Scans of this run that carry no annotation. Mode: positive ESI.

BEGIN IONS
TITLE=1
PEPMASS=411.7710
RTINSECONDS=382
319.193 100
411.776 36
345.194 22
231.076 3
END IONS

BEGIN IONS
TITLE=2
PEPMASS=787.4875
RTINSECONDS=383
184.073 100
185.076 38
186.078 24
784.585 15
772.581 8
785.064 4
785.588 3
187.081 3
124.999 3
END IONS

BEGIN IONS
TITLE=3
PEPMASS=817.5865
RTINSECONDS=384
808.580 100
759.570 82
809.587 77
184.073 35
785.588 9
784.581 9
758.573 7
810.592 3
185.075 3
758.543 3
759.063 2
761.563 2
807.001 1
787.590 1
END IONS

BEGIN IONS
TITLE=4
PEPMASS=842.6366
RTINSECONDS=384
784.582 100
842.634 15
184.074 12
END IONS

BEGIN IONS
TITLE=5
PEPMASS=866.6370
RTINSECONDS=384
808.582 100
866.637 15
184.073 11
784.587 1
END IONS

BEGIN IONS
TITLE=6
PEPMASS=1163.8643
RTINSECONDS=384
784.580 100
785.589 68
758.567 55
759.569 23
184.073 17
786.589 3
808.579 3
760.586 3
806.566 2
END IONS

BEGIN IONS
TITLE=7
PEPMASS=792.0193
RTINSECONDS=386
184.073 100
650.521 54
784.583 17
782.567 12
185.077 11
758.574 6
125.000 4
651.523 3
550.321 3
789.094 3
551.326 2
481.347 2
785.597 2
608.528 2
END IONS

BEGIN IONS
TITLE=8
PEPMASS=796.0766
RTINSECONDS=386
784.581 100
785.586 73
184.073 49
747.494 16
623.498 14
748.495 10
796.076 10
624.502 8
601.516 3
185.077 2
787.596 2
146.982 2
602.519 2
786.598 2
END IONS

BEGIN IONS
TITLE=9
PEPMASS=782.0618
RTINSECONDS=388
184.073 100
764.547 25
773.589 19
772.600 13
579.528 11
753.582 11
754.571 7
732.611 7
779.587 6
774.591 5
598.488 5
759.580 5
731.603 4
768.575 3
END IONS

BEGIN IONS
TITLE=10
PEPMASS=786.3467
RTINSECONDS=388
184.073 100
185.076 23
186.077 7
125.000 4
784.068 3
86.097 2
783.063 1
END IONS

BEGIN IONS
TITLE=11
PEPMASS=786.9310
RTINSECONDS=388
184.073 100
185.076 50
186.078 22
784.065 10
125.000 6
86.098 2
784.586 2
END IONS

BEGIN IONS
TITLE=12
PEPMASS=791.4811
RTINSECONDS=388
650.518 100
184.072 28
649.520 7
185.075 4
772.584 4
733.606 4
732.492 3
773.606 3
606.560 3
602.511 2
784.592 2
733.635 1
649.539 1
END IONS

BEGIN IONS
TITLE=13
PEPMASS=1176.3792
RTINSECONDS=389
784.579 100
766.570 20
767.575 17
785.579 17
184.073 9
809.583 9
768.568 6
796.568 5
808.576 4
772.573 4
766.615 4
786.594 3
1176.369 3
742.583 2
END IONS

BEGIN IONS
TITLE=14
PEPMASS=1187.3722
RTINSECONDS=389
784.582 100
1187.355 62
806.565 55
766.576 40
808.583 33
772.589 33
785.588 17
797.582 10
184.072 9
758.563 6
809.593 6
831.562 5
830.557 5
747.503 5
END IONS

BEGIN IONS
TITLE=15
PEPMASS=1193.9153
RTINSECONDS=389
784.583 100
785.585 52
808.585 12
809.583 8
810.602 7
184.073 6
811.599 5
806.556 5
796.579 4
772.578 4
786.588 3
834.592 3
830.565 3
734.567 2
END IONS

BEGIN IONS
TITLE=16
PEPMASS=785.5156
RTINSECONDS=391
184.074 100
185.077 32
783.056 11
125.000 4
86.098 2
END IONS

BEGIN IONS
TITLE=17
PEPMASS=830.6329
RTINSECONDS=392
772.583 100
830.630 15
184.074 13
771.490 5
647.498 4
END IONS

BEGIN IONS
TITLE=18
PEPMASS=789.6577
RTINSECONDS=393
731.605 100
184.074 26
730.482 17
789.650 12
606.493 4
784.581 3
772.576 3
729.486 2
648.505 1
END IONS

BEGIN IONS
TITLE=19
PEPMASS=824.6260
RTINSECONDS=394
766.571 100
184.074 21
185.079 1
END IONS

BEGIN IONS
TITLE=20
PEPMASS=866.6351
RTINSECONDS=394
808.581 100
866.629 19
184.073 11
807.467 2
810.594 2
784.575 1
805.972 1
END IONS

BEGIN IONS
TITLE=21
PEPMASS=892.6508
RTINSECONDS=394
834.598 100
892.648 22
184.074 10
832.528 7
874.655 7
549.539 2
550.533 2
531.532 1
END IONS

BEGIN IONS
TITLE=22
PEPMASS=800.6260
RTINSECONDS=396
742.572 100
184.073 34
768.590 6
772.585 6
185.076 4
790.572 4
761.591 3
760.587 3
773.582 3
731.491 2
782.561 1
186.080 1
769.620 1
649.516 1
END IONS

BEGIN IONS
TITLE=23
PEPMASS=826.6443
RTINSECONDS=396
768.590 100
826.641 15
184.073 12
END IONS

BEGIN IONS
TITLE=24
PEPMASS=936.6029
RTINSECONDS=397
742.575 100
936.597 41
184.072 12
876.596 4
744.573 3
742.698 3
743.166 2
731.504 2
480.374 2
742.625 1
878.628 1
816.506 1
END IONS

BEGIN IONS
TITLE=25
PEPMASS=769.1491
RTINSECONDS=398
760.583 100
184.074 48
761.589 5
125.000 2
END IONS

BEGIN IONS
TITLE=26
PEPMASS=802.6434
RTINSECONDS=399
744.588 100
184.075 18
760.598 3
760.575 2
219.180 1
185.076 1
END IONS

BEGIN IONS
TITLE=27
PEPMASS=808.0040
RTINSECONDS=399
184.074 100
761.590 39
760.583 24
782.576 22
762.586 13
185.077 9
748.502 7
789.649 5
649.513 3
624.506 3
783.576 3
125.000 3
785.591 2
763.614 2
END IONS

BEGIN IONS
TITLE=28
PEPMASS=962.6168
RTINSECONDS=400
768.590 100
962.607 22
184.075 11
760.614 6
810.594 2
766.120 2
782.558 2
858.601 1
END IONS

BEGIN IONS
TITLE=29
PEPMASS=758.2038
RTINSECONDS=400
184.074 100
185.076 4
125.000 3
739.610 2
86.098 2
755.189 1
END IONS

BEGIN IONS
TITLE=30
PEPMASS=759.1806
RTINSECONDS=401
184.074 100
185.076 15
740.610 4
125.000 3
86.096 2
END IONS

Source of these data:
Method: positive ion mode
Run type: pooled QC
Title: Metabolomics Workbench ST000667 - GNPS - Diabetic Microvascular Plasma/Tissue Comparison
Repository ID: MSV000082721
